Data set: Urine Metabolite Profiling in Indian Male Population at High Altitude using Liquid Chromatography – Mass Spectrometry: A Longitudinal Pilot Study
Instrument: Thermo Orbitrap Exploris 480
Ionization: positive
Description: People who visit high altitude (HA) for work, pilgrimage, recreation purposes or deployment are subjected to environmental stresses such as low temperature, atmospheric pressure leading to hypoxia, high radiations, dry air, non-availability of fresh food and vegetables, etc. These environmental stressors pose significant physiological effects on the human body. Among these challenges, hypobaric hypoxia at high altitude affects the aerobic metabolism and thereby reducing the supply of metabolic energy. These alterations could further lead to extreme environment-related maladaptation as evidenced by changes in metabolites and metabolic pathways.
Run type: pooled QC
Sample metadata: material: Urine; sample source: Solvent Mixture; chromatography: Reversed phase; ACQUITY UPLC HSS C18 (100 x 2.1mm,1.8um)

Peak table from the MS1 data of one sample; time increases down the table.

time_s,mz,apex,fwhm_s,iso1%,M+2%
331,374.145,1.5e7,5,19,-
331,377.146,8.4e6,9,21,-
331,189.128,6.9e6,7,12,-
331,231.113,6.0e6,5,-,-
331,418.208,5.2e6,5,-,-
331,245.186,5.2e6,4,-,-
331,461.214,4.3e6,5,-,-
331,418.172,4.3e6,5,-,-
331,339.108,3.9e6,5,-,-
331,390.195,3.5e6,5,26,-
331,379.101,3.2e6,4,-,-
331,550.233,2.7e6,4,-,-
332,287.161,1.3e7,5,-,-
332,169.170,9.4e6,4,-,-
332,121.029,7.3e6,5,-,-
332,161.096,4.9e6,12,-,-
332,250.111,4.0e6,9,-,-
332,324.181,3.3e6,4,-,-
332,362.218,3.1e6,5,-,-
332,262.129,3.1e6,4,-,-
332,342.192,2.8e6,8,-,-
332,196.061,2.8e6,6,-,-
332,225.149,2.1e6,7,-,-
332,202.108,1.9e6,5,-,-
332,232.101,1.9e6,6,-,-
333,326.197,6.4e6,10,-,-
333,290.197,6.3e6,6,-,-
333,622.292,5.7e6,4,27,-
333,378.177,5.0e6,8,-,-
333,383.171,4.7e6,5,-,-
333,316.176,3.8e6,4,-,-
333,423.163,3.2e6,6,-,-
333,341.135,3.0e6,4,-,-
333,362.200,2.9e6,4,-,-
333,326.172,2.7e6,8,-,-
333,163.112,2.4e6,8,-,-
334,388.125,1.1e7,5,17,-
334,149.096,7.9e6,6,-,-
334,339.167,7.7e6,4,-,-
334,119.049,7.4e6,5,-,-
334,431.130,4.0e6,5,-,-
334,304.122,3.8e6,6,-,-
334,277.119,3.7e6,5,-,-
334,294.145,3.4e6,4,-,-
334,249.116,2.9e6,5,-,-
334,244.097,2.6e6,4,-,-
334,335.171,2.3e6,5,-,-
334,371.098,2.1e6,4,-,-
334,335.164,2.1e6,4,-,-
334,332.153,2.0e6,10,33,-
335,347.124,1.3e7,4,34,-
335,374.200,1.2e7,5,19,-
335,344.171,1.1e7,5,18,-
335,167.107,1.1e7,13,13,-
335,152.071,9.4e6,7,-,-
335,328.103,9.0e6,5,19,-
335,194.081,6.3e6,6,-,-
335,368.156,6.1e6,5,-,-
335,217.159,5.5e6,4,-,-
335,241.108,4.6e6,11,-,-
335,200.107,4.6e6,4,-,-
335,235.170,3.8e6,5,-,-
335,325.140,3.7e6,5,-,-
335,394.172,3.6e6,10,-,-
335,203.128,3.6e6,5,-,-
335,195.065,3.5e6,5,-,-
335,260.059,3.4e6,4,-,-
335,251.085,3.1e6,4,-,-
335,356.190,2.5e6,5,-,-
335,554.224,2.4e6,4,-,-
335,506.170,2.3e6,4,-,-
335,687.363,2.3e6,4,63,-
335,234.059,2.3e6,4,-,-
336,416.213,1.5e7,4,17,-
336,116.071,1.3e7,6,-,-
336,346.223,1.0e7,11,15,-
336,247.112,3.8e6,5,-,-
336,320.117,3.8e6,5,-,-
336,327.156,3.5e6,5,-,-
336,360.202,3.4e6,4,-,-
336,119.086,3.0e6,8,-,-
336,276.145,3.0e6,7,-,-
336,195.102,2.9e6,6,-,-
336,328.197,2.7e6,3,-,-
336,333.148,2.2e6,4,-,-
337,420.151,8.4e6,4,-,-
337,462.234,7.7e6,5,24,-
337,239.139,7.6e6,8,-,-
337,248.165,7.1e6,4,-,-
337,427.197,6.5e6,5,-,-
337,145.029,6.5e6,5,-,-
337,233.154,5.1e6,4,-,-
337,390.177,4.9e6,4,-,-
337,222.113,4.6e6,4,-,-
337,147.081,4.5e6,5,-,-
337,181.086,4.1e6,10,-,-
337,186.055,4.0e6,4,-,-
337,358.150,4.0e6,7,-,-
337,195.113,3.2e6,5,-,-
337,403.161,2.8e6,6,-,-
337,565.201,2.6e6,4,-,-
337,373.150,2.2e6,4,-,-
337,433.183,2.1e6,4,-,-
337,316.158,1.9e6,15,-,-
338,304.212,1.4e7,5,17,-
338,404.156,1.0e7,4,19,-
338,420.187,6.6e6,11,20,-
338,362.218,3.9e6,4,-,-
338,312.181,2.8e6,5,-,-
338,245.096,2.5e6,4,-,-
338,401.156,2.3e6,7,-,-
339,390.140,1.8e7,6,18,-
339,416.156,1.1e7,5,25,-
339,459.162,5.8e6,5,25,-
339,346.198,5.4e6,4,-,-
339,433.146,4.6e6,5,-,-
339,197.081,4.3e6,6,-,-
339,223.097,3.4e6,8,-,-
339,352.161,2.9e6,5,-,-
340,245.150,1.6e7,4,-,-
340,317.171,1.4e7,5,15,-
340,160.133,1.0e7,4,-,-
340,328.212,8.7e6,7,17,-
340,403.197,8.0e6,5,18,-
340,322.132,6.5e6,5,-,-
340,350.088,6.1e6,7,17,-
340,114.128,4.1e6,4,-,-
340,297.181,4.0e6,5,-,-
340,169.170,3.4e6,5,-,-
340,341.244,3.0e6,4,-,-
340,334.169,2.0e6,4,-,-
341,301.086,1.0e7,5,-,-
341,174.113,5.2e6,5,-,-
341,280.155,4.1e6,5,-,-
341,329.171,3.8e6,5,29,-
341,474.198,2.7e6,5,-,-
341,439.193,2.2e6,4,-,-
341,151.076,1.9e6,22,-,-
342,361.150,2.0e7,5,21,-
342,341.171,1.8e7,5,21,-
342,379.161,1.1e7,5,20,-
342,343.139,8.3e6,5,14,-
342,387.166,6.1e6,9,18,-
342,203.128,5.7e6,5,-,-
342,251.139,5.7e6,5,-,-
342,267.134,4.9e6,5,-,-
342,327.156,4.7e6,4,-,-
342,128.107,4.7e6,5,-,-
342,401.143,4.2e6,5,-,-
342,300.181,4.2e6,5,-,-
342,323.110,3.7e6,4,-,-
342,237.124,3.4e6,5,-,-
342,306.065,3.3e6,6,-,-
342,316.122,3.1e6,5,-,-
342,175.123,2.7e6,4,-,-
342,319.127,2.4e6,4,-,-
342,156.102,2.3e6,5,-,-
342,295.166,2.2e6,5,-,-
342,219.113,2.0e6,6,-,-
343,186.113,5.7e6,5,-,-
343,168.102,5.4e6,5,-,-
343,297.145,3.6e6,6,-,-
343,259.100,2.9e6,5,-,-
343,201.112,2.7e6,6,-,-
343,158.060,2.5e6,4,-,-
344,278.160,1.9e7,4,-,-
344,225.113,1.2e7,6,11,-
344,261.134,1.0e7,5,14,-
344,318.137,1.0e7,5,15,-
344,209.118,7.8e6,17,-,-
344,283.116,6.9e6,4,-,-
344,130.066,6.5e6,4,-,-
344,407.222,5.6e6,4,-,-
344,326.112,4.8e6,5,-,-
344,287.103,3.7e6,4,-,-
344,286.119,3.5e6,5,-,-
344,306.192,3.4e6,6,-,-
344,327.228,3.3e6,5,17,-
344,267.121,3.2e6,5,-,-
344,417.189,3.1e6,5,-,-
344,305.127,2.4e6,5,-,-
344,162.055,2.3e6,7,-,-
344,290.197,2.1e6,6,-,-
344,181.123,1.9e6,5,-,-
345,446.261,1.4e7,5,22,-
345,221.064,6.3e6,5,-,-
345,433.267,6.2e6,5,-,-
345,342.192,5.2e6,6,11,-
345,478.208,3.5e6,4,-,-
345,192.066,3.0e6,11,-,-
345,372.202,2.8e6,6,-,-
345,531.256,2.7e6,5,-,-
345,290.106,2.6e6,4,-,-
345,420.224,2.0e6,17,-,-
345,463.229,1.9e6,4,-,-
346,330.119,7.8e6,5,-,-
346,308.153,5.3e6,5,16,-
346,324.108,4.6e6,4,-,-
346,465.209,4.4e6,6,-,-
346,232.118,3.7e6,5,18,-
